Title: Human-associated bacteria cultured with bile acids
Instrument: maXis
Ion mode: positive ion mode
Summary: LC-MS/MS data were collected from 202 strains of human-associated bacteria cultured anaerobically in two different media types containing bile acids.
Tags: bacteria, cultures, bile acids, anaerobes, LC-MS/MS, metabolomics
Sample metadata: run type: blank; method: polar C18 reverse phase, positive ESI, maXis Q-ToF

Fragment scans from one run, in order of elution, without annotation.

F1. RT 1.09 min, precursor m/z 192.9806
82.017   13; 94.982   10; 97.967   11; 98.060   11; 98.955   14; 103.008   12; 103.051   10; 107.048   32; 112.991   10; 116.963   21; 128.945   14; 130.997   11; 132.012   13; 135.044   100; 138.062   9; 141.026   10; 150.014   10; 174.042   10

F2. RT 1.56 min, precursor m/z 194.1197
82.934   10; 84.964   12; 89.037   7; 98.975   9; 107.048   38; 109.927   10; 132.967   11; 133.002   8; 133.050   8; 135.044   100; 139.963   8; 141.139   8; 149.012   7; 151.937   9; 169.137   8; 170.964   18; 171.014   12; 182.907   8

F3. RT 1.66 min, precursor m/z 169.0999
82.052   10; 84.959   100; 88.952   19; 96.086   13; 97.013   9; 109.059   7; 111.969   8; 115.970   8; 116.968   8; 129.056   9; 132.043   8; 141.972   7

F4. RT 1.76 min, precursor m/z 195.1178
83.975   9; 91.935   13; 98.058   10; 100.075   10; 101.939   8; 102.971   9; 107.048   56; 115.040   11; 120.949   9; 128.052   11; 132.961   12; 135.043   100; 136.935   10; 136.959   10; 142.930   8; 170.963   9; 174.984   9; 180.103   10

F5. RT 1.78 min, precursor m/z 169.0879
80.946   11; 80.992   7; 84.960   100; 86.955   10; 88.952   7; 92.898   11; 98.977   10; 109.074   11; 109.102   8; 114.997   8; 116.932   7; 126.960   10; 139.119   8; 139.984   10; 142.988   9; 146.955   9; 150.917   9; 152.956   7

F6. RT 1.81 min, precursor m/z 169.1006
75.019   8; 84.959   100; 85.964   12; 88.911   5; 88.950   7; 97.937   7; 102.968   10; 120.979   26; 139.118   9; 139.982   5; 142.034   11; 149.010   4; 150.920   8

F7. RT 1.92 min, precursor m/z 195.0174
82.945   11; 84.957   17; 90.948   15; 100.943   8; 101.939   9; 102.951   8; 107.048   60; 116.962   13; 135.044   100; 149.009   7; 152.954   7; 154.070   8; 156.919   9; 156.970   7; 167.151   7; 168.927   10; 169.062   10; 174.980   10

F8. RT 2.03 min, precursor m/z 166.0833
80.944   11; 84.960   100; 102.968   17; 103.052   10; 107.084   12; 120.082   30; 120.979   6; 124.090   8; 136.101   9; 142.980   9; 145.027   5; 154.962   16; 164.097   8

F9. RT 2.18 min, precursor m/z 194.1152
84.962   4; 90.946   4; 95.050   4; 98.061   7; 98.972   4; 99.001   4; 107.048   50; 118.942   11; 135.045   100; 136.044   4; 146.974   4; 149.011   5; 156.975   5; 166.986   5; 167.057   5; 179.037   4; 185.963   5; 186.933   6

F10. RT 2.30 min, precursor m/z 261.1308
82.981   8; 84.077   10; 100.993   6; 119.081   6; 130.999   11; 145.063   7; 149.012   8; 159.955   9; 168.975   7; 173.051   7; 185.928   7; 186.985   11; 213.973   7; 221.099   6; 239.924   8; 252.133   7; 254.950   6; 261.130   100

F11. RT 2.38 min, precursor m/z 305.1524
84.081   78; 88.931   59; 96.080   59; 139.008   76; 157.984   60; 158.927   55; 186.031   74; 202.892   74; 209.063   100; 211.002   72; 213.938   62; 228.969   62; 236.914   86; 237.041   84; 246.891   57; 257.961   69; 266.944   59; 298.908   72

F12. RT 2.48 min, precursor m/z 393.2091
84.960   7; 115.960   8; 131.001   9; 222.906   9; 235.044   7; 249.033   10; 258.921   7; 264.008   8; 269.916   7; 270.032   7; 305.913   7; 306.875   8; 310.892   10; 318.917   11; 336.405   7; 353.398   7; 372.233   8; 393.210   100

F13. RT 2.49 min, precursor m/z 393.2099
129.101   6; 131.003   5; 164.967   9; 181.082   5; 192.911   7; 214.960   7; 216.931   7; 239.079   5; 242.943   5; 251.890   6; 264.995   9; 280.974   6; 281.890   6; 289.972   6; 304.960   5; 366.884   6; 391.205   6; 393.212   100

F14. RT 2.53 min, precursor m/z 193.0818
78.996   7; 79.055   7; 80.942   7; 93.959   11; 98.972   7; 107.051   52; 118.041   9; 118.974   9; 123.964   10; 125.958   7; 135.044   100; 135.088   7; 136.046   32; 144.001   10; 162.992   8; 165.918   7; 168.921   6; 183.945   6

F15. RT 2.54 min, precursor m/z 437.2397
96.085   12; 99.010   12; 99.984   11; 115.957   12; 131.003   14; 155.082   13; 169.020   12; 177.952   16; 224.991   14; 248.052   11; 275.113   11; 277.927   11; 282.139   11; 284.942   16; 296.922   14; 369.402   11; 400.928   11; 437.233   100

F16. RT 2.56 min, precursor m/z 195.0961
76.928   7; 83.929   7; 107.049   30; 108.051   15; 115.956   8; 118.956   8; 125.071   9; 131.003   11; 131.951   7; 135.044   100; 136.047   14; 139.080   11; 139.124   8; 140.007   10; 143.945   9; 149.018   11; 154.073   9; 159.039   8

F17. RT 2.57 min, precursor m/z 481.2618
102.971   10; 129.100   16; 144.016   10; 169.046   10; 173.013   10; 230.982   9; 240.131   9; 285.110   13; 292.903   12; 312.352   12; 324.139   11; 329.201   10; 339.770   10; 340.126   11; 366.020   10; 374.972   11; 400.225   10; 481.262   100

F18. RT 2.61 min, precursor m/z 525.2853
129.068   8; 129.102   9; 141.020   9; 164.103   8; 182.934   8; 196.093   8; 242.920   8; 295.195   9; 314.954   9; 324.899   8; 355.085   11; 365.833   9; 366.337   8; 387.339   14; 388.039   11; 389.885   8; 424.892   11; 525.287   100

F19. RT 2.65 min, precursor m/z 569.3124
144.994   10; 250.933   14; 268.070   11; 271.880   10; 285.206   8; 323.168   10; 341.193   21; 361.922   10; 391.024   8; 407.033   10; 414.904   9; 427.159   11; 429.980   9; 436.869   11; 456.852   9; 478.829   11; 543.294   14; 569.315   100

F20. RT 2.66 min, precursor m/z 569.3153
120.083   11; 170.856   9; 170.946   9; 232.987   9; 266.886   7; 352.990   7; 388.354   8; 396.151   8; 397.944   8; 402.825   7; 426.155   8; 433.768   7; 434.850   7; 435.192   8; 463.673   9; 484.818   9; 498.135   7; 569.312   100

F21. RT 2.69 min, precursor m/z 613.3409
82.944   8; 198.126   8; 232.925   9; 288.005   10; 301.834   9; 333.345   10; 343.855   10; 368.152   10; 376.872   12; 398.956   9; 424.986   8; 430.957   8; 436.812   9; 437.014   9; 447.916   10; 518.504   9; 611.313   8; 613.344   100

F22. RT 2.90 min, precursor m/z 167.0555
84.958   100; 85.077   5; 86.952   4; 102.969   11; 104.008   4; 120.080   14; 122.028   5; 124.086   17; 125.989   6; 133.012   13; 140.916   4; 146.013   6; 148.072   3; 149.071   6; 150.001   6; 151.023   5; 158.971   8; 162.010   4

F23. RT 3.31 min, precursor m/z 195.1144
84.961   14; 91.052   4; 92.055   7; 100.935   8; 101.951   8; 107.049   78; 118.036   7; 126.073   7; 126.964   8; 130.996   8; 132.927   5; 135.044   100; 136.098   7; 140.027   6; 165.986   10; 177.024   7

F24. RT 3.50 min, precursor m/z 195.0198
76.950   9; 81.961   7; 90.950   9; 92.902   12; 98.981   13; 99.064   10; 107.050   53; 114.968   9; 116.931   13; 135.044   100; 136.046   41; 150.071   8; 150.935   12; 163.065   11; 166.136   9; 169.006   8; 178.963   9; 180.104   10

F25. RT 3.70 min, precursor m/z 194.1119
80.026   11; 98.990   9; 107.049   50; 129.924   5; 135.044   100; 135.092   15; 136.042   7; 136.930   8; 139.053   9; 142.984   5; 149.013   8; 149.111   7; 154.943   5; 173.031   6; 175.093   11

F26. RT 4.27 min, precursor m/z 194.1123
77.040   5; 82.980   4; 85.944   6; 86.977   9; 98.060   5; 103.944   4; 104.965   6; 107.048   33; 108.052   6; 111.036   6; 115.005   6; 125.941   6; 130.889   7; 135.044   100; 136.045   17; 156.034   7; 172.951   5; 178.925   12

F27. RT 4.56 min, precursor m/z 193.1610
79.053   10; 84.959   7; 91.056   17; 94.030   5; 97.992   12; 101.011   14; 107.049   75; 108.054   11; 128.889   10; 133.075   21; 135.045   100; 135.097   11; 136.047   26; 136.993   8; 146.977   9; 190.020   17

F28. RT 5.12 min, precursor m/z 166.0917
74.974   5; 84.959   100; 99.950   10; 102.972   14; 103.058   6; 109.051   10; 119.073   10; 120.078   35; 122.974   8; 123.080   8; 124.091   11; 125.987   13; 126.041   8; 129.007   9; 131.011   5; 148.082   10

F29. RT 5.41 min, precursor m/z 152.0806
82.064   100; 91.055   67; 98.084   81; 98.986   73; 104.008   70; 105.004   72; 108.079   84; 111.092   56; 119.058   48; 122.018   61; 126.983   48; 139.949   77

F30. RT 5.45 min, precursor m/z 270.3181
81.071   1; 85.102   1; 95.088   1; 100.114   2; 102.127   3; 103.124   1; 109.103   1; 142.130   1; 150.818   1; 153.133   1; 155.084   1; 156.176   1; 184.208   3; 185.208   1; 186.222   28; 187.222   5; 188.918   1; 270.315   100

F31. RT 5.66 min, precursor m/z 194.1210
79.054   9; 98.058   7; 100.943   8; 107.048   12; 108.052   13; 112.058   6; 125.965   6; 135.044   100; 135.112   3; 136.046   4; 136.087   6; 148.004   6; 149.102   4; 158.930   3; 167.076   5; 169.131   4

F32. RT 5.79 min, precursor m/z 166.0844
84.960   100; 91.054   11; 96.052   7; 97.075   7; 98.058   8; 102.969   8; 103.053   8; 124.088   9; 140.947   6

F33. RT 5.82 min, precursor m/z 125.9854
77.038   5; 80.047   6; 80.993   33; 82.065   7; 83.059   13; 83.976   6; 84.042   11; 84.959   100; 86.059   9; 103.951   6; 113.965   8; 123.056   8

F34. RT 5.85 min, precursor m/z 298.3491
77.037   8; 84.960   22; 140.920   18; 185.889   12; 185.983   9; 186.222   40; 188.125   8; 214.910   25; 230.932   9; 242.885   9; 249.055   9; 261.025   12; 270.938   8; 272.949   8; 276.154   9; 276.868   8; 281.077   9; 298.346   100

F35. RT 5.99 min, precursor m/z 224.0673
88.944   26; 90.976   56; 98.095   33; 114.949   32; 118.042   25; 132.931   30; 134.940   32; 156.984   29; 162.959   35; 166.087   29; 167.994   30; 190.997   40; 192.001   63; 207.032   50; 209.012   100; 211.006   50; 213.978   37; 220.982   27

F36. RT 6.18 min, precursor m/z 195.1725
77.037   8; 83.049   12; 107.048   39; 135.043   100; 139.111   40; 141.079   4; 144.913   8; 174.972   6; 193.131   6

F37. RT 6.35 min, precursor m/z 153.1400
96.079   9; 98.049   11; 98.084   9; 111.093   9; 139.080   7; 153.139   100

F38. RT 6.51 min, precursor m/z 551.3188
135.089   14; 162.908   7; 174.948   12; 184.892   9; 187.239   10; 251.090   11; 259.115   9; 275.132   10; 345.224   8; 346.811   6; 383.260   9; 397.928   10; 447.266   17; 460.078   7; 510.160   7; 548.381   26; 549.334   8; 551.320   100

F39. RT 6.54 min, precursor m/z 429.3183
81.066   5; 90.975   33; 148.120   5; 158.938   5; 158.965   18; 160.084   3; 226.949   9; 237.112   6; 239.151   4; 324.342   7; 363.304   4; 371.147   5; 373.170   6; 427.309   15; 429.317   100

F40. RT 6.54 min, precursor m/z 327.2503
90.979   8; 177.091   12; 189.111   9; 190.918   6; 203.043   4; 224.154   6; 261.125   8; 327.248   100

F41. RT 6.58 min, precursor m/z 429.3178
90.976   18; 108.997   1; 109.102   2; 144.991   2; 158.963   5; 159.000   1; 179.064   1; 182.891   2; 200.100   1; 249.128   2; 262.135   1; 287.009   1; 313.190   1; 328.828   2; 359.216   2; 363.074   1; 427.311   2; 429.318   100

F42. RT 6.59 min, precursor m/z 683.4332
80.941   6; 128.954   5; 158.962   7; 213.108   5; 229.966   11; 238.933   8; 253.113   6; 321.867   9; 333.081   6; 345.246   8; 352.802   8; 355.264   11; 381.121   8; 498.841   6; 534.190   5; 545.365   7; 681.417   5; 683.437   100

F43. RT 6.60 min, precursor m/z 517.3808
117.033   26; 128.953   100; 164.921   27; 178.988   37; 194.956   21; 210.916   22; 225.884   24; 256.266   19; 264.266   22; 319.223   39; 364.821   20; 382.214   14; 384.130   25; 418.209   20; 459.307   16; 464.070   14; 483.258   17; 515.352   41

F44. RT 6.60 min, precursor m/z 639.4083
90.974   9; 184.888   9; 187.106   9; 209.060   7; 322.832   9; 359.230   8; 377.235   9; 437.137   7; 438.932   9; 488.318   13; 535.336   10; 573.190   10; 573.371   9; 635.438   8; 636.408   7; 637.375   8; 637.884   9; 639.412   100

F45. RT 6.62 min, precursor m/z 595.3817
121.028   6; 127.037   8; 128.954   12; 142.066   7; 161.097   6; 177.013   6; 184.890   16; 200.959   12; 226.956   5; 252.877   24; 253.874   7; 278.870   8; 296.226   6; 359.241   6; 409.102   8; 460.206   6; 583.370   7; 595.380   100

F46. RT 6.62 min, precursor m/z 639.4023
90.976   22; 174.950   7; 199.160   10; 200.955   7; 254.883   7; 256.998   14; 284.200   11; 338.244   10; 341.415   8; 371.153   14; 431.847   10; 438.865   7; 451.975   8; 523.068   11; 621.103   9; 636.438   9; 637.098   7; 639.408   100

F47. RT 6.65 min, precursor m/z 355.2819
83.089   14; 90.978   18; 98.049   12; 101.041   13; 105.016   8; 113.040   8; 119.053   17; 125.081   9; 129.074   16; 133.068   19; 151.075   7; 155.180   10; 157.112   12; 161.099   16; 243.100   9; 255.139   10; 353.266   17; 355.282   100

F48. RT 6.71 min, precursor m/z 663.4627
128.954   10; 198.955   9; 200.952   10; 210.054   10; 226.934   6; 226.955   7; 252.875   34; 320.865   8; 321.863   7; 338.174   9; 382.843   11; 388.856   7; 391.231   9; 414.773   6; 494.061   14; 524.808   10; 551.332   7; 663.460   100

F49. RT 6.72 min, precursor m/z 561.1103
165.163   13; 177.163   9; 189.019   24; 211.026   12; 226.941   13; 254.975   14; 288.154   13; 312.827   11; 429.297   10; 495.361   12; 535.185   11; 544.183   15; 545.094   13; 546.403   13; 558.253   12; 559.506   20; 561.109   100

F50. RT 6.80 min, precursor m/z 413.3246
87.981   5; 90.976   6; 109.102   6; 148.119   5; 170.999   8; 184.892   5; 198.185   9; 211.088   7; 250.183   6; 252.097   6; 301.134   11; 326.178   5; 343.210   6; 371.163   5; 372.157   6; 411.233   4; 413.321   100

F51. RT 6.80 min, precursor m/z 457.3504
81.070   7; 123.041   6; 182.894   4; 184.893   9; 193.122   4; 202.896   5; 211.167   6; 212.111   7; 229.204   4; 252.878   9; 253.877   5; 256.263   6; 299.054   4; 350.040   4; 443.124   5; 455.322   3; 455.810   7; 457.350   100

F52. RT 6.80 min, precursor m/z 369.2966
97.102   7; 135.115   5; 147.871   6; 149.041   5; 184.891   17; 189.092   6; 197.055   8; 247.010   9; 252.884   10; 267.121   6; 282.047   4; 285.012   24; 286.015   10; 299.048   3; 308.157   7; 367.281   4; 369.296   100

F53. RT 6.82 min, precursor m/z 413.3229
133.099   12; 155.964   7; 218.182   5; 219.177   6; 222.240   6; 242.842   8; 315.158   5; 316.996   8; 354.368   5; 372.217   10; 411.303   6; 413.324   100

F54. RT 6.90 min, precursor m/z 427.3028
90.976   64; 127.112   10; 145.021   6; 156.141   7; 158.964   42; 167.103   6; 189.051   6; 207.170   6; 226.951   12; 276.140   7; 284.974   6; 297.984   6; 316.162   6; 345.168   7; 352.297   8; 399.222   9; 425.253   6; 427.297   100

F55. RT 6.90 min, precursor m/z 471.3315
90.977   24; 128.954   14; 158.960   6; 174.044   6; 185.898   11; 191.065   8; 200.953   37; 226.954   8; 251.109   7; 286.957   12; 303.138   6; 321.155   7; 401.212   7; 425.341   9; 468.280   8; 469.368   11; 469.396   10; 471.333   100

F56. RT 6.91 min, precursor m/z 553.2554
90.975   4; 128.952   3; 182.129   5; 184.893   3; 207.114   4; 226.947   4; 247.132   4; 280.193   3; 311.290   3; 419.191   6; 439.224   3; 471.295   3; 485.117   4; 550.239   3; 550.621   16; 551.284   3; 551.646   8; 553.258   100

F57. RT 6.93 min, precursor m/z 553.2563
128.953   8; 137.065   12; 140.080   8; 185.891   10; 216.925   18; 225.036   8; 226.950   16; 285.008   11; 292.228   8; 322.267   8; 355.067   9; 419.175   9; 441.253   10; 550.001   8; 550.626   49; 550.698   9; 551.624   19; 553.258   100

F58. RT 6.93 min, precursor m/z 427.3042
90.976   97; 128.913   8; 139.075   7; 158.966   51; 167.106   7; 184.135   9; 185.153   7; 201.879   5; 222.974   6; 226.953   15; 301.143   6; 302.152   5; 329.169   9; 359.137   6; 371.276   7; 425.285   10; 425.323   10; 427.304   100

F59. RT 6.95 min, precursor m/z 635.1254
90.977   36; 120.082   9; 158.963   16; 197.075   8; 200.952   9; 226.879   8; 226.951   100; 228.961   8; 294.862   17; 298.876   8; 311.284   9; 355.155   9; 362.842   8; 475.988   8; 599.377   12; 604.837   9; 633.449   50; 635.133   36

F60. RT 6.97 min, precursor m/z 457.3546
151.145   5; 184.888   25; 186.895   3; 188.027   4; 200.198   4; 252.867   3; 255.057   4; 269.130   5; 276.011   4; 324.168   3; 345.130   4; 398.143   4; 443.869   3; 455.274   3; 455.327   4; 455.352   5; 457.348   100
